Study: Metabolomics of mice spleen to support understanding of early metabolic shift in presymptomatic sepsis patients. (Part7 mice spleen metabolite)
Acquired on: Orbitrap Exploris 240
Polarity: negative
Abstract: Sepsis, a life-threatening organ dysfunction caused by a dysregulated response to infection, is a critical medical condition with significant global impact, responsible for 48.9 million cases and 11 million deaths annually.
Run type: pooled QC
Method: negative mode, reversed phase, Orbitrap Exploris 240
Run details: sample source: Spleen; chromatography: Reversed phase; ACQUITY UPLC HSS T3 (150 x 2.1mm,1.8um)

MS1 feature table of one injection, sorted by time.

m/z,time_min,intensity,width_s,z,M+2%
833.957,6.57,1.6e5,3,2,-
416.144,6.57,1.6e5,3,-,-
447.074,6.57,1.6e5,3,-,-
362.172,6.57,1.6e5,22,-,-
573.764,6.57,1.1e5,3,2,-
316.188,6.58,2.3e5,5,-,-
654.335,6.58,1.8e5,3,2,-
538.245,6.58,1.7e5,3,2,-
334.178,6.58,1.1e5,4,-,-
417.031,6.58,9.4e4,3,-,-
370.139,6.58,7.6e4,5,-,-
402.076,6.58,7.2e4,3,-,-
430.181,6.58,5.7e4,4,-,-
357.164,6.59,2.9e5,3,1,-
375.171,6.59,2.6e5,3,-,-
571.314,6.59,2.2e5,3,-,-
472.058,6.59,2.2e5,3,1,-
427.060,6.59,1.5e5,3,-,-
574.383,6.59,1.5e5,3,-,-
395.123,6.59,1.5e5,3,-,-
403.200,6.59,1.5e5,5,1,-
462.029,6.59,1.2e5,3,-,-
924.931,6.59,9.5e4,3,-,-
371.041,6.59,7.3e4,3,-,-
586.268,6.60,5.0e5,3,1,-
576.239,6.60,3.4e5,3,-,-
413.204,6.60,3.0e5,3,-,-
343.096,6.60,2.8e5,3,1,36
311.159,6.60,2.3e5,3,-,-
456.295,6.60,2.0e5,3,-,-
368.036,6.60,2.0e5,3,-,-
645.812,6.60,1.8e5,3,2,-
333.068,6.60,1.6e5,3,-,-
369.044,6.60,1.4e5,3,-,-
370.033,6.60,1.3e5,3,-,-
342.088,6.60,1.3e5,3,-,-
386.099,6.60,1.1e5,3,-,-
544.372,6.60,1.0e5,3,-,-
379.147,6.60,1.0e5,3,-,-
384.099,6.60,9.8e4,3,-,-
411.084,6.60,9.6e4,3,-,-
489.027,6.60,9.0e4,3,-,-
414.186,6.60,8.7e4,3,-,-
456.081,6.60,8.4e4,3,-,-
401.071,6.60,8.0e4,3,-,-
359.141,6.60,7.6e4,3,-,-
485.224,6.60,7.4e4,4,-,-
400.170,6.60,6.5e4,4,-,-
376.070,6.60,6.0e4,3,-,-
279.148,6.60,5.7e4,3,-,-
479.190,6.61,3.8e5,3,1,-
452.171,6.61,2.3e5,3,1,25
462.200,6.61,2.1e5,3,-,-
475.177,6.61,1.8e5,3,-,-
366.146,6.61,1.6e5,3,-,-
416.194,6.61,1.6e5,3,-,-
272.162,6.61,1.2e5,3,-,-
497.223,6.61,9.8e4,2,-,-
439.254,6.61,6.3e4,3,1,-
429.236,6.61,6.2e4,5,-,-
517.195,6.63,1.6e5,3,1,-
314.209,6.63,1.3e5,3,-,-
467.260,6.63,1.1e5,3,-,-
485.259,6.63,8.3e4,3,-,-
360.214,6.63,7.8e4,3,-,-
350.185,6.63,6.5e4,3,-,-
555.315,6.64,1.6e5,4,1,-
519.208,6.64,1.5e5,3,-,-
259.130,6.65,3.6e5,5,-,-
390.204,6.65,2.4e5,5,1,-
373.123,6.65,1.3e5,3,-,-
229.119,6.65,6.6e4,4,-,-
326.209,6.66,4.4e5,3,1,-
292.130,6.66,2.9e5,3,-,-
334.123,6.66,2.3e5,3,1,-
316.188,6.66,2.0e5,3,-,-
279.084,6.66,1.9e5,3,-,-
360.196,6.66,1.6e5,3,-,-
440.202,6.66,1.4e5,3,-,-
260.104,6.66,8.8e4,2,-,-
573.764,6.66,7.4e4,3,-,-
474.189,6.66,5.9e4,3,-,-
430.181,6.66,5.7e4,4,-,-
373.188,6.67,4.7e5,3,1,-
391.220,6.67,3.2e5,3,1,-
428.288,6.67,2.4e5,3,-,-
241.119,6.67,2.0e5,3,-,-
598.271,6.67,1.8e5,3,-,-
520.255,6.67,1.5e5,3,-,-
494.223,6.67,1.4e5,3,-,-
380.230,6.67,1.2e5,5,1,-
396.212,6.67,1.1e5,3,-,-
428.149,6.67,1.1e5,3,-,-
484.278,6.67,1.0e5,3,-,-
547.274,6.67,9.6e4,3,-,-
387.207,6.67,9.1e4,3,-,-
464.199,6.67,9.0e4,3,-,-
904.960,6.67,8.5e4,3,2,-
441.236,6.67,8.3e4,3,-,-
159.066,6.67,8.1e4,3,-,-
418.121,6.67,7.8e4,3,-,-
454.097,6.67,7.2e4,3,-,-
427.141,6.67,6.6e4,3,-,-
954.803,6.68,2.4e5,3,3,-
344.183,6.68,8.4e4,7,-,-
564.264,6.68,5.8e4,4,-,-
539.291,6.69,1.9e5,2,-,-
357.164,6.69,1.8e5,3,-,-
380.062,6.69,1.6e5,3,-,-
368.036,6.69,1.4e5,3,-,-
311.159,6.69,1.4e5,3,-,-
343.096,6.69,1.4e5,3,-,-
916.459,6.69,1.1e5,3,3,-
883.936,6.69,1.1e5,3,2,-
225.008,6.69,9.9e4,5,-,-
411.083,6.69,5.6e4,3,-,-
330.204,6.70,4.3e5,3,-,-
364.188,6.70,3.0e5,3,1,-
430.006,6.70,2.8e5,3,-,-
409.106,6.70,2.2e5,3,-,-
444.197,6.70,1.7e5,5,-,-
432.003,6.70,8.3e4,3,-,-
591.232,6.70,8.1e4,3,-,-
478.181,6.70,7.0e4,3,-,-
419.977,6.71,8.0e4,3,-,-
405.251,6.74,2.9e5,3,1,-
316.167,6.74,2.9e5,3,-,-
490.181,6.74,1.6e5,3,1,-
134.865,6.74,1.2e5,9,-,-
412.165,6.74,9.1e4,3,-,-
371.230,6.74,7.4e4,3,-,-
580.772,6.74,7.1e4,5,-,-
341.935,6.74,6.6e4,5,-,-
376.188,6.74,6.0e4,3,-,-
121.029,6.75,1.5e5,3,-,-
227.104,6.75,9.7e4,3,-,-
545.253,6.75,7.9e4,3,-,-
359.055,6.75,7.0e4,3,-,-
243.135,6.76,3.2e5,3,-,-
320.162,6.76,1.7e5,3,-,-
357.128,6.76,1.2e5,3,-,-
492.197,6.76,1.2e5,3,-,-
452.238,6.76,9.1e4,3,-,-
334.178,6.76,9.0e4,3,-,-
414.180,6.76,7.8e4,3,-,-
300.136,6.76,7.4e4,3,-,-
401.241,6.76,7.3e4,5,-,-
374.222,6.76,6.3e4,3,-,-
275.105,6.76,5.8e4,3,-,-
412.050,6.77,4.8e5,3,-,-
399.261,6.77,3.0e5,3,1,-
660.279,6.77,2.6e5,3,1,-
402.021,6.77,1.6e5,3,-,-
414.046,6.77,1.6e5,3,-,-
391.149,6.77,1.4e5,3,-,-
555.320,6.77,1.3e5,2,-,-
404.018,6.77,9.8e4,3,-,-
207.012,6.77,7.0e4,3,-,-
160.842,6.78,2.8e5,16,-,-
307.130,6.78,1.8e5,3,-,-
192.993,6.78,1.7e5,53,-,-
183.848,6.78,1.7e5,9,-,-
185.845,6.78,1.2e5,8,-,-
164.836,6.78,1.1e5,16,-,-
187.861,6.78,8.8e4,19,-,-
238.858,6.78,6.7e4,10,-,-
162.839,6.79,3.1e5,9,-,-
126.881,6.79,2.7e5,56,-,-
170.871,6.79,2.2e5,40,-,-
229.874,6.79,1.4e5,21,-,-
157.872,6.79,1.1e5,9,-,-
344.219,6.79,8.9e4,3,-,-
146.961,6.79,8.7e4,73,-,-
331.141,6.79,8.0e4,3,-,-
445.134,6.79,6.6e4,3,-,-
189.858,6.79,6.4e4,16,-,-
170.833,6.79,5.9e4,9,-,-
159.066,6.79,5.8e4,5,-,-
513.255,6.80,3.5e5,4,1,-
128.878,6.80,1.8e5,36,-,-
132.868,6.80,1.7e5,9,-,-
172.868,6.80,1.5e5,60,-,-
435.238,6.80,1.4e5,3,1,32
462.257,6.80,1.2e5,3,-,-
207.837,6.80,1.1e5,8,-,-
248.887,6.80,1.1e5,43,-,-
219.845,6.80,8.5e4,15,-,-
445.267,6.80,7.2e4,3,-,-
383.230,6.80,6.9e4,5,-,-
360.194,6.80,6.2e4,4,-,-
197.902,6.80,6.0e4,16,-,-
293.115,6.81,2.6e5,3,-,-
364.201,6.81,1.4e5,3,-,-
243.890,6.81,1.3e5,35,-,-
461.089,6.81,1.1e5,3,-,-
391.220,6.81,1.0e5,3,-,-
357.214,6.83,1.8e5,7,-,-
545.224,6.83,6.6e4,3,-,-
314.209,6.84,4.4e5,3,1,-
330.204,6.84,3.2e5,3,1,-
